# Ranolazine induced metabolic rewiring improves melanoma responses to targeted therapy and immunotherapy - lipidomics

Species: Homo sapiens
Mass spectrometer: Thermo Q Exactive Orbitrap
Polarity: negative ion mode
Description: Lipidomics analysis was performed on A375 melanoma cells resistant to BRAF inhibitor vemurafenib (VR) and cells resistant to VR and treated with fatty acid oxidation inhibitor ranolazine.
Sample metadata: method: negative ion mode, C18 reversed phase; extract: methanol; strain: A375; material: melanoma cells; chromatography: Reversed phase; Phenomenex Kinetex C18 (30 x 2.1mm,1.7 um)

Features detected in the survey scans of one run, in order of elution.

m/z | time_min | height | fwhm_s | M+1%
497.168 | 1.26 | 3.1e4 | 10 | -
255.247 | 1.26 | 1.6e4 | 28 | -
267.124 | 1.26 | 8.3e3 | 13 | -
325.079 | 1.26 | 7.5e3 | 11 | -
297.171 | 1.26 | 7.2e3 | 5 | -
148.969 | 1.27 | 8.6e3 | 9 | -
443.229 | 1.27 | 7.4e3 | 6 | -
261.135 | 1.27 | 6.9e3 | 3 | -
281.213 | 1.27 | 5.7e3 | 2 | -
228.160 | 1.27 | 7.6e3 | 5 | -
385.223 | 1.27 | 7.1e3 | 5 | -
212.129 | 1.27 | 6.6e3 | 6 | -
478.253 | 1.27 | 5.7e3 | 2 | -
154.061 | 1.27 | 5.5e3 | 3 | -
224.027 | 1.28 | 1.1e5 | 10 | 9
235.961 | 1.28 | 1.3e4 | 90 | -
282.244 | 1.28 | 7.1e3 | 15 | -
225.124 | 1.28 | 5.7e3 | 4 | -
199.061 | 1.28 | 5.7e3 | 4 | -
240.058 | 1.28 | 4.3e4 | 9 | -
293.176 | 1.28 | 2.0e4 | 43 | -
165.055 | 1.28 | 8.0e3 | 20 | -
498.171 | 1.28 | 7.9e3 | 8 | -
251.129 | 1.28 | 7.1e3 | 5 | -
147.019 | 1.28 | 6.8e3 | 9 | -
127.050 | 1.28 | 6.2e3 | 4 | -
259.082 | 1.28 | 5.7e3 | 4 | -
204.904 | 1.29 | 8.0e3 | 4 | -
195.066 | 1.29 | 5.5e3 | 5 | -
232.975 | 1.30 | 5.3e4 | 2 | -
237.950 | 1.30 | 7.6e3 | 4 | -
231.124 | 1.30 | 7.4e3 | 11 | -
283.166 | 1.31 | 1.2e4 | 38 | -
212.137 | 1.31 | 7.5e3 | 2 | -
283.281 | 1.31 | 5.9e3 | 3 | -
303.182 | 1.31 | 6.5e3 | 3 | -
143.020 | 1.31 | 6.3e3 | 7 | -
192.102 | 1.32 | 9.0e3 | 4 | -
517.265 | 1.32 | 6.7e3 | 6 | -
223.145 | 1.32 | 6.2e3 | 3 | -
237.973 | 1.33 | 1.3e4 | 8 | -
369.925 | 1.33 | 1.3e4 | 47 | -
399.980 | 1.33 | 6.5e3 | 4 | -
447.135 | 1.33 | 3.1e4 | 23 | 26
411.239 | 1.33 | 1.6e4 | 4 | -
176.949 | 1.33 | 1.1e4 | 46 | -
220.960 | 1.33 | 9.5e3 | 44 | -
180.102 | 1.33 | 8.5e3 | 26 | -
142.924 | 1.33 | 7.8e3 | 24 | -
238.948 | 1.34 | 7.0e3 | 5 | -
251.202 | 1.34 | 6.3e3 | 11 | -
215.051 | 1.35 | 1.1e4 | 30 | -
325.166 | 1.35 | 8.4e3 | 19 | -
392.965 | 1.35 | 7.6e3 | 11 | -
198.113 | 1.35 | 7.3e3 | 7 | -
417.250 | 1.35 | 7.0e3 | 4 | -
210.931 | 1.35 | 6.9e3 | 3 | -
148.051 | 1.35 | 6.4e3 | 4 | -
221.067 | 1.35 | 6.3e3 | 6 | -
284.195 | 1.35 | 5.9e3 | 3 | -
237.978 | 1.35 | 1.3e4 | 30 | -
234.966 | 1.35 | 8.0e3 | 8 | -
431.301 | 1.35 | 7.4e3 | 8 | -
197.906 | 1.35 | 6.4e3 | 4 | -
166.050 | 1.36 | 8.6e3 | 23 | -
215.885 | 1.36 | 7.7e3 | 28 | -
281.140 | 1.36 | 6.6e3 | 7 | -
235.964 | 1.37 | 1.2e4 | 36 | -
255.088 | 1.37 | 1.1e4 | 29 | -
501.271 | 1.37 | 8.0e3 | 18 | -
281.176 | 1.37 | 7.4e3 | 15 | -
297.171 | 1.37 | 6.8e3 | 5 | -
179.082 | 1.37 | 6.7e3 | 6 | -
195.066 | 1.37 | 6.6e3 | 2 | -
228.160 | 1.39 | 7.6e3 | 6 | -
232.975 | 1.39 | 8.0e4 | 2 | -
292.026 | 1.39 | 1.6e4 | 2 | -
195.113 | 1.39 | 1.2e4 | 11 | -
269.151 | 1.39 | 1.2e4 | 6 | -
315.218 | 1.39 | 8.8e3 | 11 | -
186.113 | 1.39 | 8.2e3 | 7 | -
311.150 | 1.39 | 7.4e3 | 5 | -
223.145 | 1.39 | 6.8e3 | 4 | -
383.244 | 1.39 | 6.4e3 | 6 | -
160.935 | 1.40 | 3.1e4 | 69 | -
375.239 | 1.40 | 1.7e4 | 5 | -
489.271 | 1.40 | 8.9e3 | 20 | -
193.098 | 1.40 | 7.1e3 | 2 | -
237.974 | 1.41 | 1.6e4 | 6 | -
267.160 | 1.41 | 8.4e3 | 17 | -
437.118 | 1.41 | 8.3e3 | 2 | -
207.102 | 1.41 | 7.6e3 | 10 | -
337.237 | 1.41 | 7.4e3 | 11 | -
283.281 | 1.41 | 7.4e3 | 4 | -
179.107 | 1.41 | 5.2e3 | 4 | -
435.122 | 1.41 | 2.1e4 | 4 | -
417.192 | 1.41 | 9.3e3 | 15 | -
445.187 | 1.42 | 1.2e4 | 23 | -
249.150 | 1.42 | 8.5e3 | 13 | -
255.251 | 1.42 | 5.7e3 | 4 | -
403.234 | 1.43 | 7.7e3 | 2 | -
413.255 | 1.43 | 7.2e3 | 2 | -
431.192 | 1.43 | 8.5e3 | 7 | -
180.066 | 1.43 | 7.8e3 | 8 | -
130.058 | 1.43 | 6.7e3 | 3 | -
202.029 | 1.43 | 6.6e3 | 4 | -
199.061 | 1.43 | 6.4e3 | 3 | -
267.114 | 1.44 | 1.2e4 | 3 | -
167.107 | 1.44 | 8.4e3 | 28 | -
483.260 | 1.44 | 7.4e3 | 5 | -
517.265 | 1.44 | 7.4e3 | 5 | -
127.075 | 1.44 | 6.7e3 | 6 | -
397.223 | 1.44 | 6.7e3 | 10 | -
325.079 | 1.44 | 5.6e3 | 6 | -
317.124 | 1.45 | 7.2e3 | 4 | -
161.035 | 1.45 | 7.7e3 | 9 | -
345.192 | 1.46 | 7.7e3 | 3 | -
503.286 | 1.46 | 7.0e3 | 10 | -
289.166 | 1.46 | 6.0e3 | 2 | -
359.244 | 1.47 | 1.0e4 | 4 | -
788.546 | 1.47 | 2.5e4 | 29 | -
237.973 | 1.47 | 1.7e4 | 5 | -
418.974 | 1.47 | 1.7e4 | 3 | -
392.977 | 1.47 | 1.1e4 | 3 | -
228.979 | 1.48 | 2.0e4 | 83 | -
401.182 | 1.48 | 8.1e3 | 9 | -
303.233 | 1.49 | 9.1e3 | 8 | -
339.181 | 1.49 | 8.6e3 | 14 | -
132.922 | 1.49 | 8.2e3 | 7 | -
299.114 | 1.49 | 7.5e3 | 10 | -
524.658 | 1.49 | 3.2e4 | 4 | 43
251.060 | 1.49 | 1.3e4 | 12 | -
417.192 | 1.49 | 8.3e3 | 11 | -
200.137 | 1.50 | 1.1e4 | 68 | -
251.129 | 1.50 | 9.4e3 | 16 | -
403.234 | 1.50 | 9.0e3 | 10 | -
305.161 | 1.50 | 8.2e3 | 3 | -
487.650 | 1.51 | 3.1e4 | 3 | -
163.076 | 1.51 | 1.0e4 | 53 | -
445.208 | 1.51 | 8.5e3 | 16 | -
238.948 | 1.51 | 7.5e3 | 9 | -
203.023 | 1.51 | 4.2e4 | 101 | -
167.143 | 1.51 | 9.0e3 | 20 | -
249.150 | 1.51 | 8.8e3 | 5 | -
237.950 | 1.51 | 7.5e3 | 14 | -
261.135 | 1.51 | 6.5e3 | 3 | -
489.234 | 1.51 | 5.6e3 | 3 | -
161.913 | 1.52 | 5.4e4 | 99 | -
238.913 | 1.52 | 1.8e4 | 70 | -
533.297 | 1.52 | 9.1e3 | 17 | -
361.224 | 1.52 | 9.0e3 | 7 | -
259.082 | 1.52 | 8.1e3 | 12 | -
165.055 | 1.52 | 7.8e3 | 15 | -
198.864 | 1.52 | 7.6e3 | 4 | -
212.137 | 1.52 | 7.1e3 | 10 | -
198.113 | 1.52 | 6.9e3 | 5 | -
318.974 | 1.52 | 6.1e3 | 6 | -
287.187 | 1.53 | 1.1e4 | 35 | -
477.270 | 1.53 | 9.1e3 | 20 | -
413.255 | 1.53 | 8.3e3 | 5 | -
309.171 | 1.53 | 7.0e3 | 6 | -
147.019 | 1.53 | 6.6e3 | 2 | -
287.223 | 1.54 | 2.1e4 | 23 | -
191.128 | 1.54 | 2.0e4 | 2 | -
478.253 | 1.54 | 1.1e4 | 29 | -
283.167 | 1.54 | 1.1e4 | 6 | -
269.151 | 1.54 | 1.1e4 | 5 | -
211.919 | 1.54 | 1.1e4 | 54 | -
200.092 | 1.54 | 7.2e3 | 2 | -
215.885 | 1.54 | 6.7e3 | 3 | -
405.213 | 1.54 | 6.1e3 | 2 | -
207.114 | 1.54 | 6.0e3 | 3 | -
383.244 | 1.54 | 7.9e3 | 9 | -
202.987 | 1.55 | 2.5e4 | 100 | -
351.120 | 1.55 | 1.5e4 | 14 | -
789.549 | 1.55 | 1.3e4 | 33 | -
431.301 | 1.55 | 6.8e3 | 4 | -
515.286 | 1.55 | 6.7e3 | 8 | -
182.861 | 1.55 | 6.7e3 | 4 | -
361.243 | 1.56 | 1.2e4 | 70 | -
126.055 | 1.56 | 8.9e3 | 6 | -
176.082 | 1.56 | 6.8e3 | 3 | -
234.971 | 1.56 | 1.8e4 | 12 | -
473.219 | 1.56 | 1.0e4 | 7 | -
297.280 | 1.56 | 8.5e3 | 24 | -
231.124 | 1.56 | 7.2e3 | 9 | -
333.192 | 1.56 | 7.2e3 | 4 | -
500.658 | 1.57 | 8.0e4 | 3 | 46
339.120 | 1.57 | 1.6e4 | 11 | -
461.276 | 1.57 | 8.5e3 | 4 | -
209.154 | 1.57 | 8.0e3 | 42 | -
176.858 | 1.57 | 6.6e3 | 6 | -
237.973 | 1.58 | 1.7e4 | 10 | -
371.244 | 1.58 | 1.6e4 | 29 | -
329.234 | 1.58 | 2.7e4 | 73 | -
395.244 | 1.58 | 1.6e4 | 4 | -
237.150 | 1.58 | 1.1e4 | 70 | -
503.286 | 1.58 | 1.0e4 | 6 | -
186.113 | 1.58 | 7.6e3 | 3 | -
136.039 | 1.58 | 7.4e3 | 3 | -
